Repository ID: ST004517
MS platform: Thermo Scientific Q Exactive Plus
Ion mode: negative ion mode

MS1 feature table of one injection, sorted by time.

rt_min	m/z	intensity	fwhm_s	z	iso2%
11.09	605.2987	2.5e5	7	1	-
11.09	464.1829	8.2e4	4	-	-
11.09	446.2915	7.4e4	4	1	-
11.11	146.9661	7.8e5	6	-	-
11.11	475.2680	5.0e5	4	1	-
11.11	385.1330	3.6e5	5	1	-
11.11	470.2757	3.4e5	3	-	-
11.11	492.2970	3.0e5	4	1	-
11.11	495.3331	2.2e5	4	1	-
11.11	815.5919	2.0e5	2	-	-
11.11	514.3380	1.7e5	3	-	-
11.11	492.2583	1.4e5	4	1	-
11.11	191.0352	1.4e5	4	-	-
11.11	443.2563	1.2e5	4	-	-
11.11	327.2180	1.1e5	4	1	-
11.11	395.2078	7.6e4	4	-	-
11.11	579.3301	7.2e4	3	-	-
11.12	589.3036	5.7e5	5	1	-
11.12	451.2704	5.2e5	4	1	-
11.12	465.3222	2.9e5	3	1	-
11.12	415.2166	2.6e5	3	1	-
11.12	462.2037	1.8e5	4	1	-
11.12	536.3595	8.0e4	4	-	-
11.13	413.2006	7.3e5	4	1	4
11.13	445.1143	6.3e5	4	1	4
11.13	529.2844	4.5e5	8	1	-
11.14	637.2681	1.3e5	3	1	-
11.16	529.3384	1.5e5	3	1	-
11.16	291.1452	7.8e4	3	-	-
11.17	639.2844	7.4e4	3	-	-
11.18	375.1849	1.9e5	3	1	-
11.18	556.2575	8.7e4	3	-	-
11.18	263.1291	8.6e4	4	-	-
11.18	331.2493	7.8e4	3	-	-
11.18	381.2285	7.8e4	6	1	-
11.18	96.9600	7.3e4	16	-	-
11.18	493.2243	6.5e5	3	1	-
11.18	535.1459	4.5e5	3	1	7
11.18	556.2202	1.8e5	3	1	-
11.18	943.5283	1.3e5	2	1	-
11.18	514.2932	1.2e5	5	-	-
11.18	571.1673	1.2e5	3	1	27
11.18	341.1032	7.7e4	3	-	-
11.18	578.2401	7.6e4	3	-	-
11.18	609.3293	7.2e4	3	1	-
11.19	525.2894	1.1e5	3	1	-
11.21	499.3281	3.0e5	3	1	-
11.21	555.2248	3.0e5	3	-	-
11.21	611.3451	1.9e5	3	1	-
11.21	497.3124	1.3e5	4	1	-
11.21	485.2219	1.0e5	3	1	-
11.21	572.2151	9.6e4	3	1	-
11.23	639.3043	3.4e5	7	1	-
11.23	547.2950	1.6e5	3	1	-
11.23	351.1816	8.3e4	4	-	-
11.23	466.1986	2.7e5	3	-	-
11.23	671.2751	1.9e5	6	1	-
11.23	552.3547	1.7e5	2	1	-
11.25	530.3336	2.0e5	3	1	-
11.25	467.3366	1.4e5	2	1	-
11.25	581.3315	9.0e4	3	1	-
11.25	799.4635	1.9e5	5	1	-
11.26	481.3173	3.8e5	3	1	-
11.26	490.2635	1.4e5	2	1	-
11.26	639.3760	7.5e4	2	-	-
11.27	379.0437	2.0e5	3	1	-
11.27	536.3596	1.5e5	2	1	-
11.27	603.2832	1.1e5	5	1	-
11.27	343.2128	7.8e4	4	-	-
11.27	655.3346	7.1e4	4	1	-
11.27	467.2645	7.0e4	3	-	-
11.28	495.3330	4.8e5	3	1	-
11.28	116.9285	4.4e5	243	-	-
11.28	553.3204	8.9e4	3	1	-
11.28	405.2648	8.8e5	3	1	-
11.28	451.2704	3.9e5	3	1	-
11.28	399.1849	1.7e5	3	1	-
11.28	257.1761	1.2e5	3	-	-
11.28	482.2300	8.0e4	2	-	-
11.29	465.3221	4.2e5	4	1	-
11.30	413.2006	3.8e5	3	1	5
11.31	146.9660	7.0e5	18	-	-
11.31	257.0823	4.1e5	3	1	-
11.31	475.2680	3.5e5	4	1	-
11.31	466.1985	3.0e5	2	-	-
11.31	470.2757	2.2e5	3	1	-
11.31	492.2967	2.0e5	3	-	-
11.31	815.5920	1.1e5	2	1	22
11.31	495.2965	9.4e4	3	1	-
11.31	443.2564	8.3e4	2	1	-
11.31	492.2584	8.1e4	2	1	-
11.32	392.2293	2.6e5	6	-	-
11.32	227.1291	2.3e5	3	1	-
11.32	397.2218	1.4e5	11	1	-
11.32	464.2192	9.9e4	3	-	-
11.32	414.2491	9.9e4	6	1	-
11.33	392.2088	1.1e5	3	-	-
11.33	801.4787	1.0e5	5	1	-
11.33	809.3993	9.1e4	3	1	-
11.33	621.2929	4.5e5	3	1	-
11.33	121.0295	2.2e5	35	1	-
11.33	508.0863	1.4e5	3	1	-
11.33	514.3379	1.3e5	2	-	-
11.35	469.0753	6.9e5	3	1	-
11.35	464.0836	3.7e5	3	1	-
11.35	486.0656	3.5e5	3	1	-
11.35	501.0129	1.9e5	3	1	-
11.35	517.2840	1.7e5	3	1	-
11.35	486.1040	1.2e5	3	-	-
11.35	437.2761	7.5e4	10	1	-
11.35	339.1816	7.4e4	13	-	-
11.35	537.0629	7.1e4	3	-	-
11.36	553.2873	2.5e5	3	1	-
11.36	519.3805	2.0e5	2	1	-
11.36	536.3229	1.4e5	2	-	-
11.36	485.2217	1.0e5	6	1	-
11.37	499.3279	8.9e5	3	1	-
11.37	565.2836	1.2e5	4	1	-
11.37	323.1537	1.0e5	3	-	-
11.38	607.3144	6.4e5	5	1	-
11.38	443.2110	6.4e5	6	1	-
11.38	523.2372	1.7e5	6	1	-
11.39	391.1258	2.2e5	3	1	-
11.39	288.1222	1.5e5	32	-	-
11.39	397.1687	1.4e5	5	-	-
11.39	499.0733	1.2e5	4	1	18
11.39	816.3542	8.5e4	3	1	-
11.39	523.2732	7.6e4	3	1	-
11.40	484.1259	1.5e5	4	-	-
11.40	297.1274	1.0e5	20	2	-
11.40	536.3600	8.6e4	4	-	-
11.40	391.2494	8.4e4	3	-	-
11.40	379.2133	7.3e4	3	-	-
11.40	89.0245	7.7e5	86	-	-
11.40	513.3434	3.9e5	4	-	-
11.40	484.2016	2.0e5	4	1	-
11.40	525.2891	8.8e4	3	-	-
11.40	197.8081	8.4e4	7	-	-
11.42	469.2806	7.5e5	3	1	-
11.42	423.2756	3.7e5	3	1	-
11.42	530.1305	3.7e5	3	1	-
11.42	481.0911	3.0e5	3	1	32
11.42	641.3197	2.0e5	9	-	-
11.42	539.2690	1.6e5	3	1	-
11.42	301.2022	1.3e5	5	-	-
11.42	84.0091	1.2e5	30	-	-
11.43	483.3333	7.0e5	3	1	-
11.43	116.9286	6.1e5	20	-	-
11.43	915.4013	5.9e5	3	1	-
11.43	174.9562	8.6e4	148	-	-
11.44	491.2088	2.4e5	4	1	-
11.44	469.7285	1.4e5	3	-	-
11.44	554.2041	1.4e5	3	-	-
11.44	537.2142	1.1e5	3	-	-
11.44	96.9601	1.0e5	4	-	-
11.44	259.1011	7.3e4	3	-	-
11.45	239.0927	4.2e5	3	1	-
11.45	510.2533	9.5e4	3	-	-
11.45	527.2405	8.1e4	3	-	-
11.45	351.1818	7.6e4	8	-	-
11.46	515.3052	4.7e5	3	1	-
11.46	471.2420	2.4e5	2	-	-
11.46	257.0823	1.7e5	4	-	-
11.46	655.3348	1.1e5	6	1	-
11.46	385.2056	1.0e5	3	1	-
11.47	623.3088	2.7e5	3	1	-
11.49	467.2649	1.8e5	3	1	-
11.49	525.2892	1.1e5	3	1	-
11.50	609.3294	1.4e5	3	1	-
11.50	483.2060	2.4e5	3	1	-
11.51	527.3229	3.1e5	2	1	-
11.51	569.3337	1.3e5	3	1	-
11.51	552.1362	1.1e5	3	1	-
11.51	544.3131	7.2e4	2	1	-
11.52	415.2162	3.6e5	3	1	-
11.53	146.9660	7.2e5	5	-	-
11.53	489.1406	4.5e5	3	1	-
11.54	395.2442	1.7e5	4	1	-
11.54	498.2902	1.4e5	3	1	-
11.54	209.0611	1.3e5	3	-	-
11.54	423.2871	1.1e5	3	-	-
11.54	325.2023	9.5e4	15	-	-
11.54	515.2689	7.1e4	4	-	-
11.55	464.3019	5.4e5	3	-	-
11.55	425.2008	5.3e5	3	1	3
11.55	621.2933	3.8e5	3	1	58
11.55	298.1451	2.6e5	3	1	-
11.55	302.1595	1.9e5	3	-	-
11.55	569.3154	1.1e5	3	1	-
11.55	391.2494	7.7e4	3	-	-
11.56	448.3072	1.5e5	2	-	-
11.56	637.2890	1.4e5	8	1	-
11.56	359.1617	1.1e5	2	-	-
11.56	231.1604	9.9e4	3	-	-
11.57	405.2648	6.9e5	4	1	-
11.57	537.2143	1.7e5	3	1	-
11.57	509.2584	7.1e4	11	1	-
11.58	459.0937	4.6e5	4	1	-
11.58	533.1668	3.8e5	3	1	-
11.58	596.1624	7.1e4	3	-	-
11.59	511.2739	3.9e5	6	1	-
11.59	481.2813	3.4e5	4	1	-
11.59	621.2747	3.1e5	4	1	-
11.59	503.1199	2.8e5	4	1	-
11.61	465.3225	5.5e5	3	1	-
11.61	229.1447	4.7e5	4	-	-
11.61	366.1747	3.6e5	3	-	-
11.61	371.2442	1.4e5	11	1	-
11.61	593.1516	1.2e5	3	-	-
11.61	475.2684	1.0e5	6	1	-
11.61	291.1605	7.9e4	4	-	-
11.62	549.1256	1.3e5	3	-	-
11.63	146.9661	8.9e5	11	-	-
11.63	577.1929	3.6e5	3	1	-
11.63	459.2754	1.0e5	3	-	-
11.63	391.1780	8.5e4	5	-	-
11.65	427.2161	7.5e5	3	1	-
11.65	621.2935	4.8e5	6	1	-
11.65	497.2945	3.6e5	5	1	-
11.65	516.3078	2.0e5	9	-	-
11.65	529.3206	9.8e4	4	-	-
11.66	571.2950	2.8e5	4	1	-
11.66	547.1459	2.5e5	4	1	-
11.66	545.2793	1.7e5	4	-	-
11.66	487.2371	1.6e5	4	-	-
11.66	379.2493	7.5e4	6	-	-
11.67	493.2245	5.0e5	4	1	-
11.67	621.2191	2.6e5	3	-	-
11.67	307.1190	2.2e5	3	-	-
11.67	503.2326	1.2e5	3	-	-
11.67	525.1620	1.1e5	3	-	-
11.67	637.1776	1.0e5	5	-	-
11.67	222.8301	8.4e4	3	-	-
11.67	335.1867	7.7e4	11	-	-
11.67	349.2022	7.6e4	6	-	-
11.69	214.8803	5.4e5	12	-	-
11.69	589.3034	4.0e5	3	1	-
11.69	413.2007	3.3e5	4	-	-
11.69	945.5057	2.5e5	3	-	-
11.69	216.8772	1.6e5	14	-	-
11.69	241.8992	1.5e5	8	-	-
11.69	527.3050	1.2e5	4	-	-
11.69	591.3191	1.2e5	4	-	-
11.69	195.8110	9.8e4	13	-	-
11.69	331.2492	9.1e4	7	-	-
11.69	191.8554	8.1e4	30	-	-
11.69	407.2445	7.3e4	9	-	-
11.70	515.3048	6.4e5	9	-	-
11.70	439.2705	4.6e5	4	1	-
11.70	591.1721	2.5e5	3	1	-
11.70	665.2454	2.3e5	3	-	-
11.70	287.0928	1.4e5	2	-	-
11.70	681.2039	1.2e5	5	1	-
11.72	485.2219	3.5e5	4	1	-
11.72	709.2717	1.9e5	3	-	-
11.72	257.1762	1.3e5	3	-	-
11.72	319.1918	7.7e4	3	-	-
11.73	529.2846	3.3e5	4	1	-
11.73	419.2077	1.8e5	7	1	-
11.73	557.3515	9.5e4	4	-	-
11.73	464.2194	9.3e4	4	-	-
11.73	506.2761	8.1e4	3	-	-
11.75	399.2214	8.0e5	3	1	6
11.75	277.1449	3.7e5	3	1	-
11.75	635.1985	2.1e5	4	1	-
11.75	395.2443	2.1e5	7	1	-
11.75	623.3091	1.9e5	3	1	-
11.75	441.2501	1.9e5	3	-	-
11.75	753.3200	1.6e5	3	1	-
11.75	323.1505	1.5e5	3	-	-
11.75	725.2305	1.1e5	4	1	-
11.75	483.2427	9.9e4	4	-	-
11.75	525.3802	7.5e4	3	-	-
11.75	381.2650	7.1e4	4	-	-
11.75	799.3267	8.0e5	3	1	12
11.75	525.2535	3.1e5	4	1	-
11.75	463.3071	2.8e5	3	1	-
11.75	425.2011	7.6e4	5	-	-
11.76	411.2393	1.8e5	14	-	-
11.76	797.3476	1.3e5	3	1	-
11.76	207.9189	1.0e5	46	-	-
11.76	221.0823	1.0e5	3	-	-
11.76	293.0706	7.1e4	4	-	-
11.77	843.3786	7.2e5	3	1	14
11.77	495.3334	7.2e5	3	1	-
11.77	565.2843	2.7e5	3	1	-
11.77	679.2248	2.2e5	3	1	-
11.77	341.1973	2.1e5	3	-	-
11.77	841.3991	1.2e5	3	-	-
11.77	769.2788	1.1e5	4	1	-
11.78	289.0708	4.3e5	3	-	-
11.78	473.2525	3.1e5	3	1	-
11.78	515.2691	1.5e5	3	1	-
11.78	481.2393	8.7e4	2	-	-
11.78	781.4100	7.9e4	4	1	-
11.79	887.4073	5.8e5	3	1	15
11.79	329.2338	2.9e5	3	-	-
11.79	490.2812	1.6e5	2	-	-
11.79	723.2511	1.6e5	3	1	-
11.79	800.4477	1.3e5	2	1	-
11.79	885.4283	1.0e5	3	-	-
11.79	505.1899	9.6e4	2	-	-
11.80	413.1644	2.3e5	3	1	-
11.80	637.2900	1.2e5	7	-	-
11.80	813.3058	9.3e4	3	1	-
11.80	929.4576	8.7e4	2	1	-
11.80	146.9388	5.6e5	98	-	-
11.80	931.4363	5.0e5	2	1	15
11.80	767.2997	1.4e5	3	1	-
11.80	527.2693	9.5e4	5	-	-
11.80	603.2832	7.7e4	6	1	-
11.80	857.3578	7.1e4	4	1	-
11.81	975.4465	3.7e5	3	1	17
11.81	540.2757	2.9e5	2	1	-
11.81	385.2059	2.6e5	3	1	-
11.81	523.2742	1.9e5	4	1	-
11.81	229.1448	1.6e5	3	-	-
11.81	343.2130	7.3e4	11	-	-
11.82	1019.4744	2.6e5	4	1	20
11.82	524.3426	2.6e5	3	1	-
11.82	167.1444	2.3e5	3	-	-
11.82	403.2495	2.1e5	3	1	-
11.82	357.2763	1.7e5	3	-	-
11.82	231.1605	1.4e5	3	-	-
11.82	811.3273	1.1e5	4	1	-
11.82	569.3154	8.0e4	4	1	-
11.84	623.3089	3.9e5	3	1	-
11.84	1063.5020	2.8e5	4	1	22
11.84	241.1449	1.9e5	3	-	-
11.85	469.2268	6.6e5	3	1	-
11.85	315.0642	4.4e5	3	-	-
11.85	483.3331	3.5e5	3	1	-
11.85	1107.5088	2.2e5	4	1	-
11.85	1151.5362	1.9e5	4	1	22
11.85	855.3796	8.8e4	5	1	-
11.85	400.0807	8.5e4	3	-	-
11.85	505.1357	8.5e4	3	-	-
11.85	439.2165	8.2e4	3	-	-
11.86	449.2549	1.7e5	4	1	-
11.86	327.2181	1.5e5	9	1	-
11.86	1195.5633	1.1e5	4	1	21
11.86	607.3142	8.4e4	8	1	-
11.87	395.1901	2.4e5	4	1	-
11.87	486.2016	1.8e5	4	1	-
11.87	541.3338	1.6e5	2	1	-
11.87	393.2650	1.2e5	2	-	-
11.87	187.1342	1.2e5	3	-	-
11.87	503.2305	1.1e5	3	1	-
11.87	382.2235	8.1e4	3	-	-
11.87	365.1974	7.8e4	12	-	-
11.87	564.1441	7.7e4	3	-	-
11.87	481.2383	7.1e5	2	1	-
11.87	455.2657	1.4e5	26	1	-
11.87	553.2837	7.8e4	5	-	-
11.89	425.1644	2.1e5	3	1	-
11.89	443.1750	1.2e5	3	1	-
11.89	371.2444	1.1e5	5	1	-
11.89	408.2972	2.8e5	2	-	-
11.89	197.8082	1.3e5	14	-	-
11.89	397.2059	1.2e5	3	-	-
11.89	473.1095	1.0e5	3	-	-
11.90	441.2863	3.9e5	24	-	-
11.90	399.1852	3.0e5	3	1	-
11.90	449.2010	2.6e5	3	1	-
11.90	559.3314	1.5e5	5	1	-
11.90	290.1977	1.4e5	8	1	-
11.90	509.2220	1.2e5	3	-	-
11.90	609.3297	1.1e5	8	-	-
11.90	437.2912	8.7e4	5	-	-
11.90	301.1449	8.7e4	2	-	-
11.91	553.3207	4.6e5	4	1	-
11.91	327.2658	1.2e5	2	-	-
11.91	525.2897	1.1e5	3	-	-
11.92	329.2338	4.3e5	4	1	-
11.92	805.4470	3.9e5	3	1	-
11.92	457.2385	2.2e5	3	-	-
11.92	331.2495	1.9e5	3	-	-
11.92	155.8744	1.9e5	39	-	-
11.92	446.2377	1.3e5	2	1	-
11.92	157.8723	9.7e4	29	-	-
11.94	783.4409	4.4e5	3	1	-
11.94	539.3052	1.1e5	4	-	-
11.94	511.2382	1.0e5	3	-	-
11.94	337.1775	9.7e4	3	-	-
11.94	633.2935	8.2e4	3	-	-
11.95	539.2319	1.5e5	5	1	-
11.95	505.2465	7.1e4	3	-	-
11.96	187.8613	8.6e5	10	-	-
11.96	189.8584	5.5e5	11	-	-
11.96	160.8422	4.2e5	10	-	-
11.96	315.1818	2.8e5	6	1	-
11.96	427.2162	1.7e5	4	-	-
11.96	141.8682	1.6e5	8	-	-
11.96	351.1818	1.4e5	4	-	-
11.96	164.8363	1.2e5	10	-	-
11.96	473.2911	1.1e5	6	1	-
11.96	143.8653	9.4e4	7	-	-
11.96	227.1292	8.8e4	4	-	-
11.97	387.2870	5.4e5	3	1	-
11.97	162.8393	4.1e5	10	-	-
